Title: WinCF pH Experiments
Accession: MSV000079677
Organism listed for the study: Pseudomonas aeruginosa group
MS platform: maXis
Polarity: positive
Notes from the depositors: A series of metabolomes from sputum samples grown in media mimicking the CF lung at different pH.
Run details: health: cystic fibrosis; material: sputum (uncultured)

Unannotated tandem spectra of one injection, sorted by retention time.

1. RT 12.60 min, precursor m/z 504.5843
(124.1054 12); (125.1039 6); (135.0206 6); (155.0934 6); (165.1081 6);
(166.1223 6); (167.1116 6); (168.1617 6); (193.0370 7); (196.1233 7);
(198.1469 6); (203.0995 6); (205.1046 6); (210.2467 6); (215.0238 6);
(216.0014 7); (251.1994 5); (256.2991 10); (266.3167 5); (280.3092 5);
(284.3444 7); (324.3718 6); (339.3268 6); (352.4287 6); (367.2629 6);
(439.7251 7); (445.1903 6); (445.3078 7); (459.4419 5); (467.5563 5);
(497.2826 7); (502.3108 6); (502.5964 9); (504.5861 100)

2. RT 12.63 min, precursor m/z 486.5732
(102.0805 14); (108.9341 15); (111.1068 12); (163.0227 15); (166.1237 12);
(175.1755 10); (191.1443 14); (199.1022 15); (226.2846 20); (227.2898 19);
(244.1635 11); (248.8357 13); (256.3190 10); (258.3177 22); (258.8691 16);
(259.3162 13); (265.2181 14); (273.2616 12); (286.3488 21); (287.3529 14);
(288.3572 22); (305.1700 11); (313.2306 12); (318.8034 13); (399.3252 13);
(441.2020 10); (449.4536 11); (453.4408 13); (483.0190 10); (483.3948 11);
(483.5423 13); (483.6596 20); (483.6683 22); (486.5705 100)

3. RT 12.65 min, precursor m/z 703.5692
(123.1221 5); (124.9996 5); (125.0729 5); (133.1074 6); (135.0061 5);
(140.1162 8); (149.1330 5); (149.1537 7); (166.0957 16); (170.0507 6);
(184.0729 100); (185.0761 11); (186.0754 5); (230.2504 5); (231.9365 7);
(239.2311 6); (253.1398 5); (265.9256 5); (291.2332 5); (313.2803 9);
(319.2661 5); (339.2899 35); (340.2952 7); (345.1943 6); (383.3407 5);
(390.3545 5); (420.3080 5); (422.3276 6); (480.5390 9); (494.5701 6);
(497.5448 5); (561.5231 8); (561.6398 6); (563.5336 7); (584.5128 6);
(657.5369 5)

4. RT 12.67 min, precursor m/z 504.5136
(107.0494 7); (110.0731 9); (124.0871 7); (166.0130 6); (171.1124 6);
(216.9183 9); (224.0847 7); (235.1290 7); (242.2852 8); (256.2568 6);
(261.2879 8); (270.3195 6); (280.2628 6); (284.2938 7); (284.3206 8);
(299.9372 6); (317.8681 7); (322.3349 6); (325.3217 6); (329.2414 7);
(330.9496 6); (350.3815 8); (357.2199 6); (366.3809 6); (417.1960 8);
(429.6959 6); (495.3655 5); (501.3521 6); (501.4229 7); (501.5218 13);
(501.5519 7); (502.2645 6); (502.6922 6); (504.5150 100)

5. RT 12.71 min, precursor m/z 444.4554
(112.1217 4); (125.0858 3); (132.1044 3); (157.0999 3); (164.1151 4);
(165.1276 3); (177.0149 4); (184.9756 3); (185.1567 3); (188.1058 5);
(193.1914 3); (209.1024 4); (220.1057 3); (241.1094 3); (255.1321 5);
(296.1375 3); (302.2711 3); (310.3703 4); (317.2012 3); (325.1343 5);
(333.1980 4); (333.2379 2); (336.3367 2); (338.9885 3); (358.1549 3);
(389.3916 3); (391.0526 4); (397.2720 3); (418.1982 3); (420.0498 4);
(422.2894 4); (442.2828 4); (442.8766 3); (444.4538 100)

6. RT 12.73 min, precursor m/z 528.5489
(108.9518 14); (133.0935 11); (166.1003 11); (198.2225 22); (218.1377 10);
(222.2198 13); (226.2533 34); (240.2742 14); (254.2823 28); (255.1771 14);
(255.2821 12); (256.2902 12); (267.2949 12); (270.3160 11); (277.2491 12);
(282.3156 50); (282.3529 14); (283.3175 19); (285.1891 11); (323.0452 10);
(338.3856 11); (382.4184 11); (436.4893 18); (437.4952 16); (485.3556 12);
(490.5359 18); (491.8541 11); (492.5509 11); (507.5597 12); (508.5495 12);
(511.5908 11); (525.6066 42); (526.4739 12); (526.5312 27); (526.6011 30);
(528.5477 100)

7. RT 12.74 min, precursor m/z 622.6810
(116.0731 13); (124.0890 13); (140.0901 14); (176.1120 12); (218.1201 13);
(224.2363 13); (236.2349 13); (248.1986 12); (252.2657 28); (254.2830 49);
(256.2619 27); (257.2653 12); (264.2677 100); (265.2744 15); (268.3010 12);
(282.2060 13); (282.2790 12); (282.3151 93); (283.3195 35); (284.3033 14);
(286.3133 14); (324.3290 14); (363.2370 12); (416.2380 12); (464.5202 17);
(469.5160 13); (492.5414 16); (502.2551 12); (520.5792 16); (535.5913 12);
(605.6530 14); (617.6974 12); (619.4308 12); (619.5269 18); (620.5722 15);
(622.6772 12)

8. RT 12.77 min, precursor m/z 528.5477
(128.1522 13); (152.1025 11); (161.0634 11); (165.0534 14); (166.0970 12);
(179.1076 11); (198.2172 21); (212.2355 23); (213.1458 16); (225.0729 10);
(226.2491 34); (240.2616 11); (241.2976 13); (254.2841 12); (255.2908 22);
(256.1077 12); (272.2994 11); (283.3107 34); (285.3192 11); (286.3039 26);
(296.3255 11); (303.0355 10); (305.2437 10); (334.3200 12); (349.2315 11);
(393.2094 13); (436.4786 18); (466.5341 12); (476.9480 13); (487.4499 11);
(505.3010 13); (511.4771 11); (525.6087 97); (526.0276 14); (526.5941 15);
(528.5477 100)

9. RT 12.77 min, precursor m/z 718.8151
(65.0166 7); (120.9850 6); (123.0533 6); (133.0931 7); (169.1905 5);
(181.0950 5); (182.0860 5); (184.0719 100); (185.0764 5); (194.9303 9);
(251.2921 5); (256.2636 5); (282.2820 5); (301.1595 7); (309.2705 11);
(310.2791 5); (327.2882 5); (435.3787 5); (473.6977 6); (494.5578 8);
(495.5692 9); (503.3948 6); (522.5925 14); (523.5922 5); (524.6062 5);
(535.3047 5); (538.5889 6); (577.5150 10); (578.5211 8); (579.3701 6);
(579.5184 7); (579.5615 6); (591.6544 6); (715.7866 8); (716.7883 9);
(718.8230 23)

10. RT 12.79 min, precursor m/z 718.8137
(125.0036 17); (133.8257 17); (158.9589 13); (183.1391 13); (184.0735 100);
(185.0723 24); (201.1147 12); (210.0606 13); (214.1075 14); (288.0927 12);
(309.2758 22); (321.2392 13); (339.2943 12); (341.3054 11); (342.3160 14);
(361.2613 14); (375.3602 12); (391.2726 12); (480.5460 33); (481.5477 14);
(482.5171 16); (489.1807 14); (494.5670 25); (495.5566 19); (519.4108 13);
(522.5944 13); (536.5911 14); (575.5021 16); (575.5776 12); (577.5212 32);
(621.4216 12); (631.4264 12); (699.6937 12); (713.1620 12); (714.9308 13);
(718.8151 93)

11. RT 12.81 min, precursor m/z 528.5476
(135.0048 13); (168.1014 15); (193.0037 11); (197.8135 15); (199.1549 16);
(201.1628 11); (203.1270 11); (226.2451 13); (231.0618 13); (240.2723 13);
(245.2540 11); (254.2856 22); (257.2672 11); (269.2972 11); (282.3148 31);
(283.1347 11); (283.3170 11); (286.3055 12); (287.2198 14); (295.1978 14);
(334.3495 12); (377.3311 11); (377.3581 12); (386.2876 11); (436.4918 21);
(489.4494 11); (492.5005 11); (493.5963 11); (508.5437 19); (509.4518 11);
(518.8770 15); (525.6019 74); (525.6874 17); (526.5770 34); (526.6123 23);
(528.5467 100)

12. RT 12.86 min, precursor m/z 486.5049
(110.1023 6); (150.1288 6); (156.1725 8); (159.0723 7); (219.1550 5);
(226.2515 5); (227.2544 9); (245.1021 7); (254.2826 20); (255.2844 24);
(256.2891 9); (258.2842 15); (259.2856 6); (260.2833 6); (260.9925 6);
(274.3017 6); (281.3022 6); (288.3154 10); (299.1977 6); (316.2932 6);
(352.4050 6); (387.8921 7); (395.4451 6); (423.4722 6); (465.5304 15);
(466.5254 20); (467.5399 6); (471.0599 6); (472.3724 6); (480.7516 7);
(482.5489 12); (483.5321 100); (484.1484 7); (484.4196 7); (484.5385 63);
(486.5032 24)
